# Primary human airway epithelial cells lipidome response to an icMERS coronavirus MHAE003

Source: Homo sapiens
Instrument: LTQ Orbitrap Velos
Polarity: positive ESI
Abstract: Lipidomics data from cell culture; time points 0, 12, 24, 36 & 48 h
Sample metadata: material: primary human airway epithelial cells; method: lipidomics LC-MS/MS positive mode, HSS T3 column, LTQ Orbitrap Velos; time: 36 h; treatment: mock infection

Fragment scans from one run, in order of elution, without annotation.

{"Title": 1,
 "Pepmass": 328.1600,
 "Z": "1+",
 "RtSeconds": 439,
 "peakList": {"114.0685": 4,"138.1411": 3,"139.0381": 4,"143.0910": 4,"154.1339": 9,"179.1331": 11,"183.1352": 5,"198.1664": 3,"212.1389": 6,"230.2234": 4,"238.1153": 4,"244.1615": 5,"245.0697": 62,"251.2521": 6,"253.1663": 8,"256.1877": 6,"269.2884": 4,"275.1980": 3,"283.1241": 5,"284.2403": 4,"293.2749": 18,"296.2640": 11,"300.3257": 6,"310.2056": 100,"311.2115": 78,"313.2873": 5}}

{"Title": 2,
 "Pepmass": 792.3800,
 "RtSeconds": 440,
 "peakList": {"416.1792": 4,"530.6539": 3,"590.5097": 5,"605.7132": 7,"606.4409": 14,"607.7239": 100,"620.2552": 4,"651.6470": 4,"729.8605": 3,"732.4475": 10,"734.4463": 3,"746.5831": 3,"751.7385": 3,"752.5649": 4,"760.7386": 6,"773.8988": 3,"774.7207": 17,"775.6244": 10}}

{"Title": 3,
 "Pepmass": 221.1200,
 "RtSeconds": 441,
 "peakList": {"99.0439": 4,"107.0488": 3,"121.0645": 14,"131.0487": 2,"135.0800": 6,"147.0799": 4,"149.0592": 6,"149.0955": 11,"151.0748": 4,"163.1112": 4,"165.0540": 7,"165.0905": 8,"175.0752": 3,"175.1112": 9,"177.0904": 5,"179.0697": 7,"179.1059": 3,"179.1425": 2,"193.0853": 62,"203.1060": 21,"203.1424": 4,"203.1782": 3,"221.1164": 100}}

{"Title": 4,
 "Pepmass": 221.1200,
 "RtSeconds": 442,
 "peakList": {"99.0753": 6,"109.1242": 3,"121.1362": 4,"133.1053": 4,"135.0551": 5,"147.0793": 4,"149.1629": 10,"151.1294": 6,"161.0801": 7,"163.0894": 17,"165.1016": 17,"175.1498": 11,"177.0805": 10,"179.1864": 10,"193.0513": 21,"203.1117": 100,"204.0052": 5}}

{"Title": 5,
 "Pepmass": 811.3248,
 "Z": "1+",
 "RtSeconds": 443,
 "peakList": {"208.0233": 22,"329.2113": 7,"409.1418": 100,"425.2274": 45,"479.2870": 9,"509.3491": 11,"569.2880": 9,"587.6102": 7,"604.7311": 24,"625.6495": 8,"626.7501": 15,"633.4010": 8,"649.5438": 10,"653.4213": 9,"675.6150": 8,"681.4829": 11,"712.5613": 8,"713.8512": 11,"723.6276": 21,"724.5730": 45,"737.1472": 9,"751.6454": 21,"752.7445": 9,"770.6128": 12,"775.2482": 12,"779.5520": 21,"781.5294": 8,"793.6266": 68}}

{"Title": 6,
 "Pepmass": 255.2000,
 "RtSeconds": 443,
 "peakList": {"112.9883": 5,"140.0509": 4,"154.0498": 10,"191.1357": 5,"195.0884": 16,"197.1416": 4,"209.1341": 4,"219.1566": 14,"223.0869": 4,"227.1166": 7,"237.1630": 100,"238.1060": 5}}

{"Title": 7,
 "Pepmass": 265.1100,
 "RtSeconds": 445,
 "peakList": {"99.0438": 8,"109.1008": 4,"111.0438": 15,"111.0803": 3,"113.0594": 3,"119.0488": 40,"121.1007": 3,"123.0803": 3,"123.1163": 3,"125.0956": 3,"129.0542": 79,"135.0797": 3,"137.0592": 16,"137.0957": 5,"139.0748": 3,"149.0591": 16,"150.0625": 11,"151.0657": 4,"151.1476": 3,"190.0935": 3,"191.1068": 5,"205.1215": 5,"219.1378": 5,"233.0798": 4,"247.1325": 6,"247.1689": 9,"247.2039": 4,"265.1062": 100}}

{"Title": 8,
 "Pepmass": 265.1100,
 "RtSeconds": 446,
 "peakList": {"69.0575": 5,"111.0378": 7,"119.0143": 22,"123.0954": 8,"127.0896": 5,"129.0173": 33,"137.0534": 13,"147.1925": 5,"149.0577": 12,"150.0392": 7,"151.0635": 6,"179.1542": 6,"189.1739": 8,"190.1484": 5,"191.1115": 8,"201.1181": 6,"205.1523": 11,"207.1543": 11,"209.1830": 7,"219.1275": 20,"221.0758": 6,"223.1633": 7,"229.1545": 17,"233.1425": 4,"236.1471": 6,"237.2229": 5,"246.1064": 14,"247.1805": 100}}

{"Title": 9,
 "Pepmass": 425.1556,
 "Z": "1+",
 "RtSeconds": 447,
 "peakList": {"210.1631": 14,"216.2507": 13,"229.1100": 14,"237.1011": 8,"251.1781": 9,"267.2787": 8,"271.2840": 9,"278.2079": 9,"289.1036": 47,"293.2420": 18,"308.2599": 15,"309.2633": 51,"322.2780": 8,"323.1788": 16,"325.9786": 19,"337.1706": 22,"349.2997": 11,"351.3264": 19,"353.3340": 9,"365.3334": 47,"367.3263": 12,"369.2127": 14,"379.2847": 17,"393.2586": 28,"395.2732": 18,"406.3368": 24,"407.2887": 100,"408.2857": 63}}

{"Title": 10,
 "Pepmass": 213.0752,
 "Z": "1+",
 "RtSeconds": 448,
 "peakList": {"138.1736": 8,"153.1243": 17,"167.0581": 50,"185.0258": 100,"195.1635": 33,"196.1602": 9}}

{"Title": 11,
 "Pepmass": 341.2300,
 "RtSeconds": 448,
 "peakList": {"169.0807": 4,"197.1432": 3,"225.0621": 4,"235.1720": 5,"239.0777": 8,"240.0572": 7,"253.1695": 13,"265.2100": 4,"267.1126": 4,"277.1945": 13,"281.1212": 16,"285.0043": 3,"295.1929": 9,"305.1823": 25,"309.1650": 100,"309.8830": 7,"323.2182": 67,"324.2529": 3}}

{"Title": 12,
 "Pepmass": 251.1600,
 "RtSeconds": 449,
 "peakList": {"113.0746": 5,"123.0415": 32,"129.0462": 6,"137.1105": 3,"149.0925": 6,"151.0736": 3,"154.1517": 5,"163.1376": 3,"167.0496": 14,"175.1663": 6,"181.1543": 4,"187.1799": 7,"191.1705": 11,"193.1791": 7,"195.1744": 12,"205.1465": 10,"209.1370": 7,"215.1461": 15,"223.2725": 3,"233.1133": 100,"234.0015": 4}}

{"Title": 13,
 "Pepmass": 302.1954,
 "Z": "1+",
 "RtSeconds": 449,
 "peakList": {"102.0937": 7,"135.0215": 5,"140.1422": 5,"157.1262": 5,"180.1649": 5,"185.1132": 5,"186.0828": 9,"188.1900": 6,"214.2615": 5,"216.2590": 9,"226.1858": 9,"227.1741": 6,"232.1953": 6,"239.2098": 6,"242.0584": 15,"243.1544": 5,"255.2496": 5,"256.2733": 6,"258.1915": 6,"260.2845": 9,"266.3354": 9,"267.2958": 21,"270.2547": 10,"274.2566": 13,"275.3338": 5,"284.1916": 79,"285.2228": 100,"293.0818": 5}}

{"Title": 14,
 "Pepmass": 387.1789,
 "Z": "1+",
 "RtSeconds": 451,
 "peakList": {"97.0335": 5,"105.0766": 100,"109.0642": 3,"119.0042": 6,"126.9580": 16,"144.9674": 5,"233.0289": 7,"245.0763": 5,"263.0680": 17,"265.1047": 11,"281.0800": 46,"369.2160": 6}}

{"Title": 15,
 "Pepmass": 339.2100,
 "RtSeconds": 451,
 "peakList": {"163.0722": 16,"239.1246": 4,"245.1502": 4,"263.1609": 100,"309.2025": 6,"339.2132": 27}}

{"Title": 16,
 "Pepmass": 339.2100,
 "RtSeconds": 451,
 "peakList": {"263.1816": 100,"263.8179": 9,"279.2146": 4,"283.2071": 11,"293.2168": 8,"303.2817": 6,"307.2009": 6,"309.2682": 11,"321.2570": 27}}

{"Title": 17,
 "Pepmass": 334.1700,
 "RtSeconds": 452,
 "peakList": {"250.1324": 100,"251.0455": 14,"306.2234": 16,"316.2252": 19,"317.1670": 4}}

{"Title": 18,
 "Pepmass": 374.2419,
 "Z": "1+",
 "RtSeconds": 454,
 "peakList": {"123.1167": 4,"169.1426": 3,"252.2227": 4,"273.1502": 4,"289.2858": 3,"290.1808": 19,"291.1635": 19,"292.2934": 40,"297.1794": 5,"300.1953": 10,"301.1845": 3,"310.2457": 4,"311.2142": 6,"314.2552": 6,"316.2534": 19,"317.3720": 4,"318.1940": 100,"319.0750": 4,"328.2763": 7,"329.2052": 11,"332.2744": 19,"338.2387": 7,"339.2881": 7,"342.2046": 4,"346.3223": 7,"355.2082": 5,"356.2558": 68,"357.2173": 46}}

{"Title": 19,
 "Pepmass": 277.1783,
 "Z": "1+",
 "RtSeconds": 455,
 "peakList": {"109.1010": 3,"123.0802": 4,"137.0958": 5,"149.0229": 21,"149.0593": 45,"149.1322": 3,"155.0700": 5,"175.0749": 3,"189.0904": 6,"203.0698": 4,"203.1059": 3,"217.0853": 19,"217.1215": 6,"219.1736": 4,"221.0802": 3,"231.1371": 5,"233.1500": 6,"245.1502": 100,"259.1318": 14,"259.1658": 4,"259.2044": 6}}

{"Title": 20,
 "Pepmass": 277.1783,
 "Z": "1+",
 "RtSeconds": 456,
 "peakList": {"109.1172": 4,"123.1544": 6,"149.0575": 37,"155.0814": 8,"165.0999": 3,"181.1479": 5,"189.1128": 6,"193.1712": 3,"201.2368": 3,"203.1340": 14,"205.0952": 9,"217.1417": 26,"219.1504": 12,"221.2086": 6,"231.1760": 11,"235.2065": 6,"241.1807": 8,"245.2183": 67,"249.2002": 7,"259.2014": 100,"260.1528": 6}}

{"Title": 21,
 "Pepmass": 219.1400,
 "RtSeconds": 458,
 "peakList": {"95.1263": 3,"107.0667": 15,"109.1031": 6,"113.1319": 18,"123.1208": 6,"135.0785": 6,"145.0941": 5,"149.0348": 16,"159.0511": 10,"161.1187": 24,"163.0818": 15,"173.0847": 7,"175.1199": 16,"177.0574": 27,"191.1353": 25,"201.1199": 100,"201.9998": 4}}

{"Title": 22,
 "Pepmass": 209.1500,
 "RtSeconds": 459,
 "peakList": {"109.0878": 6,"123.1274": 10,"125.0343": 5,"135.0755": 8,"137.1176": 4,"139.0709": 6,"149.1285": 26,"151.1166": 13,"152.1520": 4,"153.1094": 44,"163.1675": 15,"165.2133": 13,"167.1556": 20,"173.2090": 6,"177.1589": 6,"181.2064": 13,"191.1501": 100,"191.8402": 11}}

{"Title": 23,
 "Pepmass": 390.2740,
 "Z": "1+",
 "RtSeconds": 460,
 "peakList": {"137.0857": 4,"138.1114": 4,"149.1517": 8,"223.2227": 6,"261.1153": 4,"279.1678": 6,"289.1990": 100,"290.2062": 4,"292.1384": 5,"306.1042": 8,"307.2245": 42,"308.2269": 9,"316.1932": 16,"317.2538": 9,"331.2872": 9,"333.2858": 8,"335.2810": 4,"345.2841": 5,"355.1035": 6,"359.2316": 7,"360.2392": 15,"361.1996": 11,"363.3629": 43,"372.3035": 49,"373.2770": 96,"374.2892": 35}}

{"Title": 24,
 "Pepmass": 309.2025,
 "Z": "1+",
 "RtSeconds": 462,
 "peakList": {"123.1377": 7,"140.1550": 8,"153.0621": 3,"163.1843": 4,"179.1867": 3,"181.1367": 7,"193.1645": 3,"195.1461": 4,"207.0739": 13,"208.1177": 5,"209.1241": 4,"224.1164": 4,"225.1377": 8,"227.2085": 5,"233.1669": 17,"235.1497": 5,"237.1743": 6,"239.2013": 8,"249.1827": 14,"251.2009": 9,"253.1588": 5,"263.2491": 8,"267.2011": 4,"273.1508": 12,"277.1728": 43,"279.2004": 3,"291.1691": 100,"292.1595": 6}}

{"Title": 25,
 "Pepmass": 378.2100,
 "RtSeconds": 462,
 "peakList": {"294.1349": 100,"294.1887": 72}}

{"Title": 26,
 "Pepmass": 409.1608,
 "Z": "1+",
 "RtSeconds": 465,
 "peakList": {"306.3056": 4,"308.2176": 100,"309.2393": 54,"377.2754": 5,"390.2937": 23,"391.3110": 31,"392.3965": 5}}

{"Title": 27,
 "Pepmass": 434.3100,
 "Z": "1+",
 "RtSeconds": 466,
 "peakList": {"371.3777": 5,"376.3416": 46,"377.3146": 6,"387.3347": 4,"388.2472": 41,"389.2665": 100,"416.2697": 14,"417.3177": 3}}

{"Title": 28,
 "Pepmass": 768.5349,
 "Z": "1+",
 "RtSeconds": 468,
 "peakList": {"193.0225": 13,"325.2593": 18,"336.2737": 15,"379.3082": 12,"393.3720": 100,"451.2834": 15,"453.2096": 17,"487.3671": 27,"491.7106": 30,"492.3513": 12,"536.3993": 15,"539.7668": 16,"550.1532": 13,"564.6635": 12,"568.4609": 26,"612.7639": 15,"627.9753": 25,"637.3170": 25,"667.6555": 29,"670.6337": 18,"687.6315": 34,"688.6833": 18,"710.0331": 54,"713.5304": 22,"736.5515": 41,"749.6051": 29,"750.4163": 21,"751.4811": 54}}

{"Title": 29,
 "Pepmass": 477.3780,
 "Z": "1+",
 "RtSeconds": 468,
 "peakList": {"102.0805": 100,"364.3110": 14,"365.2778": 5,"376.2902": 65,"377.2715": 45,"378.2599": 11,"459.4058": 3}}

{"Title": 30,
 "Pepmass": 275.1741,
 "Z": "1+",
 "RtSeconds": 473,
 "peakList": {"137.1203": 4,"149.0672": 4,"153.0691": 6,"189.0560": 7,"201.1479": 3,"207.2341": 6,"215.0990": 7,"217.1410": 13,"218.1118": 14,"219.1015": 100,"229.1381": 8,"231.2096": 3,"233.1514": 8,"239.2062": 3,"247.2692": 14,"257.1516": 46,"258.0435": 12}}
